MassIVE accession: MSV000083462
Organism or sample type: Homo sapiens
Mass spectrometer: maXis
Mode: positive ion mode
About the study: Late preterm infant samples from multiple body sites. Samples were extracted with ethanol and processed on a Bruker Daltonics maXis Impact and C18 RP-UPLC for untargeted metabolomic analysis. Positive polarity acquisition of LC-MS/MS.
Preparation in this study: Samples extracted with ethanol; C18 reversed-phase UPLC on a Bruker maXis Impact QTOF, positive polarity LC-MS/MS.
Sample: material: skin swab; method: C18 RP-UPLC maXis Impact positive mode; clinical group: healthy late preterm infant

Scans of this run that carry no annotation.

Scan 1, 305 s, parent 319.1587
319.1572	100
197.1194	17
149.0637	14
215.0241	13
105.0355	12
197.0138	7
150.0658	7
151.0698	7
179.0045	5
106.0413	4

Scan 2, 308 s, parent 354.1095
354.1095	100
215.0278	46
197.0187	27
179.0032	24
149.0628	23
121.0310	22
352.2256	21
145.1050	20

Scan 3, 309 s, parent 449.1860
449.1859	100
149.0626	68
149.0270	18
229.0722	17
327.1470	15
105.0352	13
150.0664	5
447.1667	5
447.2737	5
139.1148	4
447.2476	4
241.1492	4
333.0989	4
227.1337	3
215.0274	3
259.1612	3
150.0325	3
337.0257	3

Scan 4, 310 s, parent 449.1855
449.1866	100
149.0623	79
149.0262	26
229.0744	22
105.0345	13
327.1466	12
150.0665	11
447.3041	7
227.1337	5
447.2612	5
139.1129	5
149.0980	4
203.1364	4
230.0757	4
241.1466	4
197.0179	4
328.1447	3
411.2483	3

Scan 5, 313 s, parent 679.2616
353.1053	100
365.1418	41
337.1107	17
366.1442	10
354.1089	10
338.1164	4
349.2073	3
165.0567	3
149.0609	2
367.1205	2
351.2219	2

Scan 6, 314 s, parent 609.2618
609.2625	100
549.2352	59
489.2167	26
550.2427	17
227.1452	16
429.1955	13
369.1734	10
143.0866	9
337.1060	9
309.1537	8
490.2186	7
228.1441	5
347.1982	5
399.0801	5
261.1079	4
353.1015	4
551.2416	4
369.1029	4

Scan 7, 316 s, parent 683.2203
353.1039	100
337.1106	68
365.1393	59
366.1458	53
387.1746	32
338.1148	25
354.1100	24
367.1426	18
367.1243	18
353.1982	9
387.2199	8
339.1215	8
355.1075	8
369.1691	7
368.1282	7
369.0937	6
366.0958	6
371.1792	6

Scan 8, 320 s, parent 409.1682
409.1669	100
407.2478	9
149.0259	7
333.1721	7
149.0573	6
285.0719	4
215.0210	3
163.0763	3
155.1094	3
289.1098	3

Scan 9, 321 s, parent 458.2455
149.0609	100
163.0798	27
105.0369	25
233.0822	17
347.1140	15
253.1462	14
173.0880	14
127.0779	13
227.1293	9
150.0662	7
125.0973	7
347.0745	7
455.2535	7
215.0276	7
439.2287	6
159.0674	6
455.1754	6
193.0839	6

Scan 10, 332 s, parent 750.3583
695.2940	100
253.1627	58
635.2704	42
313.1813	40
575.2524	21
373.2062	15
195.1166	13
515.2277	12
696.2966	11
271.1689	11
455.2067	10
211.1507	10
173.0977	8
254.1694	7
395.1839	7
433.2286	7
636.2765	6
314.1878	6

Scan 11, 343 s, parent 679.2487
365.1368	100
337.1047	45
366.1410	22
338.1111	12
367.1435	3
677.3922	3
677.4506	3
363.1823	2
366.0971	2

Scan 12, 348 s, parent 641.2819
453.1812	100
641.2842	95
227.1276	46
471.1921	38
454.1789	23
263.0811	20
639.3442	11
472.1984	11
415.1696	10
228.1352	8
337.1089	8
301.0954	7
397.1536	7
337.2429	6
245.0682	6
325.1956	6
416.1675	5
623.2778	5
